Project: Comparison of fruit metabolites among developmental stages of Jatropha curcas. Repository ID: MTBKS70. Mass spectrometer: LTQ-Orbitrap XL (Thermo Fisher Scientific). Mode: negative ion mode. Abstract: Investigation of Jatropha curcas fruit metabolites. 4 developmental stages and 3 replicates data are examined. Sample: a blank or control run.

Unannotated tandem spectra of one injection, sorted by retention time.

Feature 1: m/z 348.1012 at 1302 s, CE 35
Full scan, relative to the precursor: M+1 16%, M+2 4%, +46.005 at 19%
304.069/87, 207.146/100

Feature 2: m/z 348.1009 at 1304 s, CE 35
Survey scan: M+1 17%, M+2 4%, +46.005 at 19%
304.098/88, 207.046/100

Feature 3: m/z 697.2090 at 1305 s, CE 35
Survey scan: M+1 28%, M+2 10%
652.752/3, 651.879/3, 623.679/2, 618.952/9, 593.326/14, 548.084/2, 541.184/5, 537.976/11, 515.334/2, 497.121/3, 445.458/4, 415.779/2, 347.865/100, 305.919/2, 303.965/41, 272.137/5, 260.316/4, 207.108/31

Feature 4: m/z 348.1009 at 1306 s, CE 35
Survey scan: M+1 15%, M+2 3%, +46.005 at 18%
304.022/86, 207.064/100

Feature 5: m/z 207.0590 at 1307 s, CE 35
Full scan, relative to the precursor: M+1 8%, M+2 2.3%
189.104/13, 173.095/100, 163.041/20, 161.091/33, 134.173/4, 84.078/3, 73.984/41

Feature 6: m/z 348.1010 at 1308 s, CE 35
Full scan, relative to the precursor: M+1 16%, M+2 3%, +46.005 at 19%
304.037/84, 207.071/100

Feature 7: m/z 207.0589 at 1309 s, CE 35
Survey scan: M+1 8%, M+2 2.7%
189.103/11, 173.133/100, 164.157/2, 163.095/16, 160.999/43, 134.059/3, 84.105/4, 73.996/43, 72.049/3

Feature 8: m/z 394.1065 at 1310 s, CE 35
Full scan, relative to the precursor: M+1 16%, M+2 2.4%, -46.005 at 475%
377.013/36, 350.721/43, 349.762/17, 347.684/100, 336.993/36, 331.052/31

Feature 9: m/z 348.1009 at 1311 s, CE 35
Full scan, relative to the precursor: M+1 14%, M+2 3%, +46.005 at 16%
304.163/79, 207.047/100

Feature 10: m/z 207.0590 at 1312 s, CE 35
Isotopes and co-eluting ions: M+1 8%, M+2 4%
189.086/12, 173.151/100, 163.083/22, 161.072/64, 134.084/5, 73.979/40

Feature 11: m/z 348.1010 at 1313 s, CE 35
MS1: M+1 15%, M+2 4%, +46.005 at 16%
304.029/78, 207.152/100

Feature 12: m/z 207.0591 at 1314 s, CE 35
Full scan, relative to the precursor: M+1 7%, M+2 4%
189.029/11, 173.031/100, 162.963/18, 161.113/44, 74.066/32, 72.034/3

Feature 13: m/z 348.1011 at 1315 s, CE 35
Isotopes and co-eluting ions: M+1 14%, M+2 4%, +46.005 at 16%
304.039/84, 207.044/100

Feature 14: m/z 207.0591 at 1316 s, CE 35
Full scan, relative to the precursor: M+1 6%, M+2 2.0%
189.148/15, 180.195/2, 173.108/100, 163.037/23, 161.095/51, 74.008/40

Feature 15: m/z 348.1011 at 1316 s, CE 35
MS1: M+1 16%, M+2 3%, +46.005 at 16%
304.073/85, 207.054/100

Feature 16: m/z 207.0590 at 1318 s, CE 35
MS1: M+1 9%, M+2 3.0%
189.083/17, 173.115/100, 163.072/15, 161.053/46, 84.107/4, 74.069/47

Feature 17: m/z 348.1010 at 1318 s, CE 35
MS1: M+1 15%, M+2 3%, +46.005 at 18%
304.057/80, 207.148/100

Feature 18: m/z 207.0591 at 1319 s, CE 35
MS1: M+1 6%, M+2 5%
189.051/14, 179.093/2, 173.155/100, 165.069/2, 162.944/19, 161.078/38, 133.994/2, 73.952/29, 72.026/2

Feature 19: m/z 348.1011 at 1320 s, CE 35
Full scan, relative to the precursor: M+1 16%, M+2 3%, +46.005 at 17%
304.175/83, 207.065/100

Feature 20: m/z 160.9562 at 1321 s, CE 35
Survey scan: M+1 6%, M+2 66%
143.154/4, 140.939/7, 133.009/4, 131.020/86, 129.107/5, 125.065/100, 117.020/6, 113.015/5, 100.993/4, 99.097/4, 97.130/8, 88.960/29, 84.982/9, 72.905/4, 71.070/8, 59.013/3

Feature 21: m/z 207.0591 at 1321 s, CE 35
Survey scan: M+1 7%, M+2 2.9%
188.957/16, 180.005/3, 179.130/2, 173.074/100, 163.073/16, 161.077/50, 134.167/3, 84.055/4, 73.986/39

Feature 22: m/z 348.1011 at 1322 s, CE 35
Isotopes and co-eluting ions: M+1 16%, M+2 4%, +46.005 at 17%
304.087/86, 207.077/100

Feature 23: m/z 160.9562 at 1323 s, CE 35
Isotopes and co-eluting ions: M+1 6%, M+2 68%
143.033/20, 131.098/45, 125.092/100, 112.993/10, 99.129/9, 97.024/31, 88.897/50, 85.097/12, 82.906/3, 81.049/6, 71.044/7

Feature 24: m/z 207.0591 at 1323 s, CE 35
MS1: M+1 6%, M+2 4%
189.025/12, 173.089/100, 163.022/16, 161.102/39, 74.075/36, 72.000/2

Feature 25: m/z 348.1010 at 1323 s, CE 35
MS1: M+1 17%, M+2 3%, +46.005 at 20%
304.046/84, 207.030/100

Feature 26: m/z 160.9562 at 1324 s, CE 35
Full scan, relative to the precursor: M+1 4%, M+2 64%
143.015/7, 141.078/2, 132.909/4, 131.095/51, 128.953/4, 124.997/100, 117.070/7, 99.019/9, 96.949/29, 89.117/17, 88.058/4, 85.041/13, 71.064/6

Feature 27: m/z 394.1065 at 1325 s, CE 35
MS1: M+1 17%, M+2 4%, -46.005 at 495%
376.026/25, 372.097/20, 357.854/39, 349.910/25, 347.917/85, 347.237/100, 336.883/32, 325.406/22, 320.104/27, 207.168/46, 169.024/20

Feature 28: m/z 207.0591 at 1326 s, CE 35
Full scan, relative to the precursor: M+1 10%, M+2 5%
189.013/12, 179.077/3, 173.092/100, 164.200/2, 162.984/16, 161.062/55, 134.044/4, 74.045/32

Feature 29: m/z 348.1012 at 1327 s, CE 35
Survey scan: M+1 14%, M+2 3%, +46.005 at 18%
304.042/84, 207.045/100

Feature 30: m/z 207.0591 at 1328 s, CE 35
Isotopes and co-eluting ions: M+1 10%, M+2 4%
189.130/17, 181.155/2, 173.128/100, 165.006/2, 162.934/26, 161.144/69, 147.121/6, 134.019/3, 74.005/52

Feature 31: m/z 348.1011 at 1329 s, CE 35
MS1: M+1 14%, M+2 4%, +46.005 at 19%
304.011/82, 207.135/100

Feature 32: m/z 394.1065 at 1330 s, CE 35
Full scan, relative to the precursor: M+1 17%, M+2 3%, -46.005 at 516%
376.947/21, 375.829/13, 347.916/100, 334.234/24, 320.104/12, 317.939/9, 316.189/8, 240.018/18, 207.063/24

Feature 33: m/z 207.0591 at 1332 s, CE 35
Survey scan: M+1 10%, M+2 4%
189.023/13, 178.964/3, 173.141/100, 163.044/22, 161.001/52, 134.107/3, 74.089/42

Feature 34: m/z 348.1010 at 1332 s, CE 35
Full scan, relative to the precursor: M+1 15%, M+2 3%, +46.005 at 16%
304.091/86, 207.048/100

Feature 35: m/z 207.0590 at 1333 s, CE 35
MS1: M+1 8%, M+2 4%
189.058/11, 173.127/100, 163.078/19, 161.079/42, 134.153/2, 84.072/2, 74.034/32

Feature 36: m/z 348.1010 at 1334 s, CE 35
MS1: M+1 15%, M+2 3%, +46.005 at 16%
304.033/86, 207.016/100

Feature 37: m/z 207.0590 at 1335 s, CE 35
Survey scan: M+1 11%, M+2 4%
189.158/12, 173.038/100, 162.987/18, 161.123/57, 150.040/2, 134.090/4, 74.017/37

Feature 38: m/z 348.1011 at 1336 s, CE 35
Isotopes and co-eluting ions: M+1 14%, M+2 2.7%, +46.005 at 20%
304.100/81, 207.077/100

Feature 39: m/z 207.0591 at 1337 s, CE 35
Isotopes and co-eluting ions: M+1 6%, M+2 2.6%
189.089/11, 173.142/100, 162.983/16, 161.050/37, 73.985/36, 72.089/2

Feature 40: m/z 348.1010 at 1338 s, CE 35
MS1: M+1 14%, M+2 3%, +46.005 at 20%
304.056/83, 207.076/100

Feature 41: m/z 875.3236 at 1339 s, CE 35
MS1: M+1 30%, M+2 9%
854.837/5, 854.002/5, 828.677/46, 756.677/5, 753.334/5, 728.096/73, 727.285/61, 710.620/11, 709.955/100, 667.988/53, 625.780/4, 606.550/3, 447.374/4, 422.807/12, 304.264/3

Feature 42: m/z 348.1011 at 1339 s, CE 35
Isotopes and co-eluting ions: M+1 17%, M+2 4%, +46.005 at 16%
304.017/85, 207.097/100

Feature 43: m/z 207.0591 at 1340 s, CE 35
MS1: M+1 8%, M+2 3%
189.133/16, 173.124/100, 163.027/12, 161.099/33, 134.074/2, 84.100/2, 73.990/33, 72.006/2

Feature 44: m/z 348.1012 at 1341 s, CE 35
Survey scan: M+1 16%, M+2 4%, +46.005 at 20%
304.037/89, 207.025/100

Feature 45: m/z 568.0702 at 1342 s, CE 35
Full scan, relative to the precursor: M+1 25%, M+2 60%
549.880/4, 509.932/3, 348.028/100, 347.358/13, 304.191/23, 219.217/7, 207.073/42

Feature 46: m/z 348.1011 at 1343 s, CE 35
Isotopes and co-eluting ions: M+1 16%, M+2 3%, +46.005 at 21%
304.027/83, 207.078/100

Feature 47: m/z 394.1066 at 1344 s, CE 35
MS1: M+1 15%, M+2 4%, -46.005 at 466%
377.129/39, 357.985/27, 348.369/45, 322.258/100, 317.718/58, 308.967/33, 220.071/67

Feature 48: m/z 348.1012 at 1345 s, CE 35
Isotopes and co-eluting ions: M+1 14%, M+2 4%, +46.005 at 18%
304.054/86, 207.116/100

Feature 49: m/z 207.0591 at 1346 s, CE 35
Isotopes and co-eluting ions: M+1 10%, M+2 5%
189.093/16, 181.063/2, 173.037/100, 162.943/17, 161.049/40, 74.063/39, 71.988/2

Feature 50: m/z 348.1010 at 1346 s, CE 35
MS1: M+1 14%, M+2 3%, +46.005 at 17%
304.064/84, 207.151/100

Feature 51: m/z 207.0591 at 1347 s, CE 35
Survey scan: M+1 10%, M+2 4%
189.016/11, 173.121/100, 163.078/21, 161.054/53, 134.137/5, 84.021/2, 73.972/40

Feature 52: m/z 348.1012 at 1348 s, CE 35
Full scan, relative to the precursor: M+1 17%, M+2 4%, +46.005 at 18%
304.024/82, 207.052/100

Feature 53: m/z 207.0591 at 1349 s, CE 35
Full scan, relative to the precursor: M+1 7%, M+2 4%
189.038/15, 173.059/100, 165.141/3, 163.048/14, 161.098/42, 147.005/3, 83.977/3, 74.021/35

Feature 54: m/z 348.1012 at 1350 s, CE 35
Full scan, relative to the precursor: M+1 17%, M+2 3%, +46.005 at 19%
304.083/81, 207.057/100

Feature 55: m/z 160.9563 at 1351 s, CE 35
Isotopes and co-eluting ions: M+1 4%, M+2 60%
145.154/2, 143.044/16, 132.965/6, 131.098/45, 129.146/3, 124.985/100, 116.983/9, 100.993/7, 99.080/10, 97.103/18, 89.068/19, 85.027/17, 59.016/11

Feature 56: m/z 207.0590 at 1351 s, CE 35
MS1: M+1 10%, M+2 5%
189.065/11, 173.109/100, 163.063/21, 161.075/59, 74.014/45, 72.053/3

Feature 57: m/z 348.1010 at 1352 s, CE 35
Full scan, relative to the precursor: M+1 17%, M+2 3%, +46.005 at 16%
303.999/85, 207.083/100

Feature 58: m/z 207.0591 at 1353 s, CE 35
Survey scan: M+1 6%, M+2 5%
189.061/13, 173.120/100, 162.998/18, 161.096/50, 146.942/2, 134.114/5, 121.038/2, 73.997/36, 71.971/3

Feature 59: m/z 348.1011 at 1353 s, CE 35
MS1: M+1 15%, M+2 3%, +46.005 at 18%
304.048/87, 207.035/100

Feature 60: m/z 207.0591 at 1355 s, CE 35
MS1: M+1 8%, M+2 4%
189.107/15, 173.031/100, 165.011/2, 163.086/16, 161.129/39, 134.050/3, 73.987/43

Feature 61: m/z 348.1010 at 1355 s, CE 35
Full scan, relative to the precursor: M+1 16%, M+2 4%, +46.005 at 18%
304.042/87, 207.167/100

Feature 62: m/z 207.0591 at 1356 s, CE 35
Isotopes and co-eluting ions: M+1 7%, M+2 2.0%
189.047/8, 173.031/100, 165.110/2, 163.026/16, 161.022/39, 74.012/36, 72.033/2

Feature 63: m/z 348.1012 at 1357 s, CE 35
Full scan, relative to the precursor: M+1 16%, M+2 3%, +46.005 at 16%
304.063/81, 207.108/100

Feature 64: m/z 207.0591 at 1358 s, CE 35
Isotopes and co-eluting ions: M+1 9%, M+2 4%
189.003/14, 173.005/100, 165.077/2, 163.043/22, 161.138/59, 134.104/3, 73.993/35

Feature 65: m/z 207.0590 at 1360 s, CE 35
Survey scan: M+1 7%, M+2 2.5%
189.001/20, 179.103/4, 173.109/100, 165.023/2, 164.060/4, 163.055/15, 161.075/53, 133.987/5, 84.014/3, 73.959/43

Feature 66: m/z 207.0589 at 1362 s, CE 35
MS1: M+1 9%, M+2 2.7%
189.149/14, 173.166/100, 164.186/2, 162.983/19, 161.014/42, 73.989/32

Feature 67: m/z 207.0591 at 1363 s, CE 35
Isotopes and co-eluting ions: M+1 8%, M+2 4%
189.156/16, 181.211/2, 173.092/100, 163.044/19, 161.046/54, 84.035/3, 73.989/45

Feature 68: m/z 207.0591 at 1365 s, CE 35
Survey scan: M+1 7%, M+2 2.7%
189.033/11, 173.003/100, 163.053/16, 161.127/43, 134.084/3, 73.975/35, 72.084/3

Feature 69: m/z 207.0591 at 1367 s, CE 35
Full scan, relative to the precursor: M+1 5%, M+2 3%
189.089/15, 180.152/2, 173.174/100, 163.072/22, 161.091/55, 146.918/2, 134.061/3, 73.968/41

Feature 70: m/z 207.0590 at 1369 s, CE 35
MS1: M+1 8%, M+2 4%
189.088/12, 173.098/100, 164.979/2, 163.077/22, 161.131/49, 134.076/5, 74.040/37

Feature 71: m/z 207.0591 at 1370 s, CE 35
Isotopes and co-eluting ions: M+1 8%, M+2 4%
189.069/10, 178.969/3, 173.108/100, 164.086/4, 162.984/19, 161.125/61, 147.159/3, 74.062/40

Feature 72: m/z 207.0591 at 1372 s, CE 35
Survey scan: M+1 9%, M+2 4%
189.028/18, 173.105/100, 163.124/20, 161.066/45, 134.160/3, 73.997/40

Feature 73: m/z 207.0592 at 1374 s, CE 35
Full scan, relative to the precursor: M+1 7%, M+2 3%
189.079/19, 178.944/3, 173.051/100, 162.973/16, 161.091/53, 134.106/2, 74.042/41, 72.054/2

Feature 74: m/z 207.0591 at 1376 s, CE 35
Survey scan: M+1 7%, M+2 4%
189.064/14, 173.110/100, 165.036/3, 163.071/18, 161.036/46, 147.131/2, 83.957/2, 74.050/39
